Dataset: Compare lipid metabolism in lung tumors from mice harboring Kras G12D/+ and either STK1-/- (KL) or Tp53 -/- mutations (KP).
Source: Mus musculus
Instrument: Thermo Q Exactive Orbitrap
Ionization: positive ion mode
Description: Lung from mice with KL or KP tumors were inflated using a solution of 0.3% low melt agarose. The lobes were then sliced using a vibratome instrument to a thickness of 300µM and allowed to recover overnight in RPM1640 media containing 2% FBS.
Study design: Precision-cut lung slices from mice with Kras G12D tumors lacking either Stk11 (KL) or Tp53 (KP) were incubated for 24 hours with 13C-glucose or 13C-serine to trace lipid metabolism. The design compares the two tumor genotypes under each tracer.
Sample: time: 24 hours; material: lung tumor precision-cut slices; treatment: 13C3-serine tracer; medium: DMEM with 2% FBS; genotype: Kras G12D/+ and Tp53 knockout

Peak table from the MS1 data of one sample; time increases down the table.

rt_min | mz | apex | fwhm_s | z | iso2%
14.79 | 607.566 | 3.2e6 | 15 | 1 | -
14.79 | 841.817 | 2.0e6 | 19 | - | -
14.79 | 674.608 | 1.3e6 | 9 | 1 | -
14.79 | 822.668 | 1.1e6 | 10 | - | -
14.79 | 602.523 | 8.8e5 | 14 | - | -
14.81 | 678.665 | 6.1e6 | 6 | 1 | 9
14.81 | 624.592 | 4.9e6 | 8 | 1 | 12
14.81 | 1499.410 | 2.2e6 | 16 | 1 | -
14.81 | 828.684 | 1.8e6 | 10 | 1 | -
14.81 | 849.845 | 1.8e6 | 13 | - | -
14.82 | 680.582 | 3.8e6 | 6 | - | -
14.82 | 864.717 | 3.5e6 | 7 | 1 | -
14.82 | 942.744 | 3.0e6 | 11 | - | -
14.82 | 1503.407 | 9.5e5 | 15 | 1 | -
14.82 | 929.777 | 8.5e5 | 17 | - | -
14.82 | 946.697 | 6.4e5 | 8 | - | -
14.83 | 660.665 | 2.9e6 | 6 | 1 | 29
14.83 | 852.744 | 1.4e6 | 16 | 1 | -
14.83 | 878.685 | 9.0e5 | 6 | - | -
14.83 | 551.540 | 7.5e5 | 6 | - | -
14.83 | 813.801 | 6.3e5 | 25 | - | -
14.84 | 836.801 | 3.6e6 | 19 | - | -
14.85 | 824.726 | 3.9e6 | 7 | - | -
14.85 | 862.776 | 2.9e6 | 20 | - | -
14.85 | 681.585 | 1.8e6 | 6 | 1 | -
14.85 | 1498.409 | 1.5e6 | 18 | - | -
14.85 | 858.694 | 1.4e6 | 13 | 1 | -
14.85 | 945.694 | 9.2e5 | 8 | - | -
14.85 | 943.748 | 8.3e5 | 12 | - | -
14.85 | 1703.434 | 7.4e5 | 4 | - | -
14.85 | 679.680 | 7.1e5 | 6 | - | -
14.85 | 878.761 | 7.0e5 | 18 | 1 | -
14.85 | 811.795 | 7.3e5 | 25 | - | -
14.85 | 855.667 | 6.5e5 | 5 | 1 | -
14.85 | 1464.990 | 6.5e5 | 7 | - | -
14.86 | 843.823 | 2.1e6 | 17 | - | -
14.86 | 821.662 | 2.1e6 | 12 | - | -
14.86 | 878.790 | 1.2e6 | 19 | - | -
14.86 | 801.684 | 1.1e6 | 9 | - | -
14.86 | 869.731 | 1.0e6 | 14 | - | -
14.86 | 852.854 | 6.4e5 | 11 | - | -
14.87 | 934.785 | 2.7e6 | 23 | - | -
14.87 | 845.831 | 2.0e6 | 17 | 1 | 98
14.87 | 890.724 | 2.0e6 | 12 | 1 | -
14.87 | 865.787 | 1.6e6 | 18 | - | -
14.87 | 911.789 | 1.2e6 | 22 | - | -
14.87 | 946.725 | 1.2e6 | 12 | - | -
14.87 | 578.522 | 6.7e5 | 10 | - | -
14.87 | 805.688 | 6.2e5 | 9 | - | -
14.88 | 830.781 | 3.1e6 | 19 | - | -
14.88 | 914.800 | 8.6e5 | 24 | - | -
14.88 | 1465.994 | 7.8e5 | 5 | - | -
14.88 | 843.683 | 7.0e5 | 13 | - | -
14.88 | 569.550 | 6.3e5 | 4 | - | -
14.88 | 1448.960 | 6.3e5 | 11 | - | -
14.89 | 837.804 | 4.4e6 | 18 | 1 | 67
14.89 | 692.618 | 2.0e6 | 9 | 1 | -
14.89 | 928.774 | 1.4e6 | 20 | - | -
14.89 | 802.687 | 6.6e5 | 9 | - | -
14.90 | 867.747 | 6.5e5 | 3 | - | -
14.90 | 1010.910 | 6.4e5 | 30 | 1 | -
14.91 | 833.791 | 5.5e6 | 19 | 1 | 102
14.91 | 829.777 | 3.9e6 | 18 | - | -
14.91 | 935.789 | 1.9e6 | 23 | - | -
14.91 | 804.684 | 1.3e6 | 10 | - | -
14.91 | 879.794 | 8.0e5 | 14 | - | -
14.91 | 853.858 | 7.5e5 | 18 | 1 | 63
14.91 | 1032.819 | 6.6e5 | 8 | 1 | -
14.91 | 573.487 | 6.4e6 | 7 | 1 | 6
14.91 | 842.821 | 1.6e6 | 16 | - | -
14.91 | 766.634 | 8.3e5 | 8 | 1 | -
14.91 | 730.598 | 6.2e5 | 7 | - | -
14.92 | 831.784 | 4.9e6 | 17 | 1 | -
14.92 | 1445.946 | 3.3e6 | 8 | 1 | 45
14.92 | 937.795 | 2.2e6 | 18 | - | -
14.92 | 840.814 | 1.9e6 | 19 | - | -
14.92 | 844.828 | 1.4e6 | 18 | - | -
14.92 | 851.851 | 1.2e6 | 16 | - | -
14.92 | 850.848 | 1.0e6 | 15 | - | -
14.93 | 830.699 | 2.4e6 | 8 | - | -
14.93 | 550.491 | 8.7e5 | 9 | - | -
14.94 | 639.648 | 5.0e6 | 6 | - | -
14.94 | 998.817 | 1.3e6 | 14 | - | -
14.94 | 1022.817 | 8.7e5 | 18 | 1 | -
14.94 | 872.681 | 7.7e5 | 11 | - | -
14.94 | 806.688 | 7.2e5 | 8 | 1 | -
14.94 | 658.585 | 6.6e5 | 23 | - | -
14.95 | 640.651 | 4.3e6 | 6 | 1 | 9
14.95 | 833.738 | 1.7e6 | 7 | 1 | -
14.95 | 1001.826 | 6.3e5 | 8 | 1 | -
14.96 | 958.880 | 4.7e6 | 54 | 1 | 25
14.96 | 917.699 | 2.0e6 | 14 | - | -
14.96 | 921.853 | 1.5e6 | 12 | - | -
14.96 | 831.702 | 1.3e6 | 10 | 1 | -
14.96 | 555.517 | 6.7e5 | 28 | - | -
14.98 | 924.864 | 6.3e5 | 14 | - | -
14.98 | 917.839 | 1.4e6 | 15 | - | -
14.99 | 682.670 | 1.3e6 | 6 | 1 | -
14.99 | 1515.007 | 1.1e6 | 5 | - | -
14.99 | 925.866 | 8.6e5 | 11 | - | -
